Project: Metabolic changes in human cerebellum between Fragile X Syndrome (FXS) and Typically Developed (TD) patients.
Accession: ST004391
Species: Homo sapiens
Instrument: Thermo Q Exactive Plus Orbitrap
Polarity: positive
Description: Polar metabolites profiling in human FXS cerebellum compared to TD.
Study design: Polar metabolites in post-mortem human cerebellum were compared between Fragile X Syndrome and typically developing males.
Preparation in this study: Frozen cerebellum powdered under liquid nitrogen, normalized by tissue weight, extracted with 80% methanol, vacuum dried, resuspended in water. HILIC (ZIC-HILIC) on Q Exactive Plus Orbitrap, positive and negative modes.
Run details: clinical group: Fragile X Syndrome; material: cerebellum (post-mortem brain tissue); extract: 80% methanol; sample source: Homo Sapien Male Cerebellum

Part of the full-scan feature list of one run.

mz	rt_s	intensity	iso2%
171.142	189	2.7e4	-
218.175	189	2.4e4	-
120.066	189	2.2e4	-
297.242	189	2.2e4	-
174.058	191	2.2e4	-
138.091	191	1.6e4	-
79.022	192	9.1e4	-
211.200	192	2.9e4	-
533.540	192	2.6e4	-
758.221	192	2.5e4	-
166.123	192	2.3e4	-
119.126	192	2.0e4	-
192.069	194	9.1e4	-
151.087	194	2.5e4	-
796.540	194	2.4e4	-
278.248	194	2.3e4	-
152.107	194	2.1e4	-
536.164	194	2.0e4	-
353.120	194	1.8e4	-
302.196	194	1.8e4	-
206.025	195	3.5e4	-
150.058	195	2.8e4	-
107.049	195	2.5e4	-
332.331	195	2.3e4	-
253.128	195	2.1e4	-
133.101	195	2.0e4	-
160.116	195	1.9e4	-
236.073	196	2.5e4	-
372.347	196	1.9e4	-
532.410	196	1.8e4	-
179.997	196	1.7e4	-
154.050	198	4.8e4	-
235.913	198	3.1e4	-
179.126	198	3.0e4	-
134.081	198	2.8e4	-
240.142	198	2.4e4	-
174.112	198	2.4e4	-
208.133	198	2.4e4	-
141.983	198	2.1e4	-
423.183	198	2.1e4	-
167.093	198	2.1e4	-
286.212	199	3.1e4	-
370.233	199	2.9e4	-
124.076	199	2.6e4	-
107.061	199	1.8e4	-
536.181	201	3.6e4	-
129.066	201	2.7e4	-
400.378	201	2.6e4	-
97.040	201	2.5e4	-
126.991	201	2.1e4	-
285.334	201	2.1e4	-
158.992	201	2.0e4	-
229.235	201	1.9e4	-
154.097	201	1.9e4	-
225.134	201	1.7e4	-
215.139	202	3.3e4	-
247.173	202	2.4e4	-
377.229	202	2.3e4	-
216.123	202	2.2e4	-
137.025	202	2.1e4	-
146.165	202	1.9e4	-
853.801	202	1.7e4	-
201.160	202	1.7e4	-
171.110	204	2.6e4	-
307.997	204	2.1e4	-
165.102	204	2.0e4	-
224.111	204	1.6e4	-
203.139	205	9.4e4	-
188.092	205	4.9e4	-
684.202	205	2.7e4	-
120.081	205	2.3e4	-
82.066	205	2.0e4	-
193.122	205	1.8e4	-
212.109	207	2.5e4	-
167.107	207	2.1e4	-
250.093	208	1.1e5	-
709.489	208	3.9e4	-
198.185	208	2.4e4	-
84.064	208	2.2e4	-
308.279	208	1.9e4	-
183.102	208	1.7e4	-
223.108	210	5.3e4	-
753.517	210	2.9e4	-
126.066	210	2.3e4	-
319.054	210	2.3e4	-
212.033	210	2.1e4	-
127.073	210	2.1e4	-
155.107	210	1.9e4	-
87.056	210	1.9e4	-
384.221	210	1.6e4	-
169.097	211	2.0e4	-
128.082	213	1.0e5	-
134.081	213	3.3e4	-
263.139	213	2.9e4	-
176.038	213	2.1e4	-
159.157	213	1.7e4	-
838.784	214	2.0e4	-
194.154	214	1.9e4	-
181.060	214	1.6e4	-
164.136	214	1.5e4	-
